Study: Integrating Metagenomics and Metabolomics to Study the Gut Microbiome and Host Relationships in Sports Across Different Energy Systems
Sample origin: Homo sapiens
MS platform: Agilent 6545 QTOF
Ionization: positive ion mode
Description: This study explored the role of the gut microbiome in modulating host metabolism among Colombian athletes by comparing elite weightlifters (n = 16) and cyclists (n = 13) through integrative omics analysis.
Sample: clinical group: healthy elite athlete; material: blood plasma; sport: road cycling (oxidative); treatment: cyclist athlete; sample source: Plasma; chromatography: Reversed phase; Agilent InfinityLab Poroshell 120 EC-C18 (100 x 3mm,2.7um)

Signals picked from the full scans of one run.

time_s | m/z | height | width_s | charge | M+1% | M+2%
32 | 214.918 | 4.5e5 | 4 | - | - | -
32 | 68.982 | 3.9e4 | 3 | - | - | -
32 | 67.998 | 3.2e4 | 3 | - | - | -
32 | 71.952 | 1.6e4 | 3 | - | - | -
32 | 58.998 | 1.5e4 | 3 | - | - | -
32 | 84.960 | 1.4e4 | 3 | - | - | -
32 | 112.923 | 1.3e4 | 4 | - | - | -
32 | 216.950 | 1.2e4 | 4 | - | - | -
34 | 106.951 | 1.2e4 | 4 | - | - | -
35 | 280.092 | 1.4e4 | 3 | - | - | -
36 | 104.107 | 6.0e4 | 4 | 1 | 7 | -
36 | 381.026 | 4.6e4 | 4 | - | - | -
36 | 403.008 | 3.6e4 | 4 | - | - | -
36 | 396.999 | 3.0e4 | 4 | - | - | -
36 | 418.982 | 2.6e4 | 4 | - | - | -
37 | 162.113 | 2.1e5 | 4 | 1 | 7 | -
37 | 337.063 | 1.8e5 | 4 | 1 | 11 | 2
37 | 118.087 | 1.6e5 | 5 | 1 | 7 | -
37 | 359.044 | 9.1e4 | 4 | - | - | -
37 | 353.036 | 7.2e4 | 5 | 1 | 13 | -
37 | 375.018 | 4.1e4 | 4 | - | - | -
37 | 103.039 | 2.5e4 | 4 | - | - | -
37 | 102.092 | 2.2e4 | 4 | - | - | -
37 | 203.053 | 1.5e4 | 3 | - | - | -
38 | 315.081 | 8.5e5 | 5 | 1 | 12 | 2
38 | 204.124 | 8.7e4 | 3 | 1 | 11 | -
38 | 629.153 | 7.1e4 | 4 | 1 | 21 | 7
38 | 331.054 | 4.6e4 | 5 | 1 | 12 | 8
38 | 651.135 | 2.9e4 | 3 | 1 | 26 | -
38 | 144.102 | 2.1e4 | 4 | - | - | -
38 | 229.155 | 1.9e4 | 4 | - | - | -
38 | 182.043 | 1.7e4 | 5 | - | - | -
38 | 645.125 | 1.7e4 | 4 | 1 | 19 | 15
38 | 257.075 | 1.6e4 | 5 | - | - | -
38 | 943.225 | 1.5e4 | 3 | 1 | 35 | -
38 | 667.108 | 1.3e4 | 4 | - | - | -
38 | 169.036 | 1.2e4 | 5 | - | - | -
39 | 136.076 | 9.2e3 | 4 | - | - | -
40 | 160.061 | 1.1e6 | 11 | 1 | 10 | 1
40 | 132.066 | 7.0e5 | 11 | 1 | 7 | 1
